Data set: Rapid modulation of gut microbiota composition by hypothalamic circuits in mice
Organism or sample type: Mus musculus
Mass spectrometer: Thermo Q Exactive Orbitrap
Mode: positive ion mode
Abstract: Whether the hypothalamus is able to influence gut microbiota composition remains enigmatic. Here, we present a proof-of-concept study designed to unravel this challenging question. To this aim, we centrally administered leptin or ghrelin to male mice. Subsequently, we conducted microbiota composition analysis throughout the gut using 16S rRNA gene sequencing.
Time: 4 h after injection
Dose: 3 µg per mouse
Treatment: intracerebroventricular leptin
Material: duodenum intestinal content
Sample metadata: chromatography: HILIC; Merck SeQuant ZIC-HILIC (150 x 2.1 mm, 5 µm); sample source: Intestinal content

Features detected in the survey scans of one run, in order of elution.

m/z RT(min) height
647.339 3.71 5.3e5
426.373 3.71 5.2e5
690.506 3.71 4.4e5
234.079 3.71 4.2e5
115.050 3.71 3.6e5
131.016 3.71 2.9e5
465.285 3.71 2.3e5
442.367 3.71 1.8e5
154.123 3.71 1.8e5
103.955 3.71 8.9e4
413.360 3.71 7.5e4
102.037 3.71 6.9e4
110.060 3.71 5.9e4
514.322 3.71 5.5e4
107.060 3.71 4.8e4
105.953 3.71 4.6e4
221.111 3.76 3.8e5
194.118 3.76 1.8e5
412.357 3.76 1.6e5
144.175 3.76 1.5e5
387.223 3.76 1.4e5
152.107 3.76 1.3e5
517.347 3.76 1.2e5
424.357 3.76 1.1e5
415.255 3.76 9.3e4
313.052 3.76 8.2e4
349.248 3.76 6.2e4
95.064 3.76 5.2e4
154.046 3.76 5.1e4
369.215 3.76 4.4e4
200.237 3.82 1.2e6
446.224 3.82 3.6e5
498.325 3.82 8.4e4
463.251 3.82 5.3e4
182.190 3.87 1.6e6
306.111 3.87 6.2e5
416.388 3.87 5.9e5
402.198 3.87 1.8e5
286.176 3.87 1.4e5
316.186 3.87 1.1e5
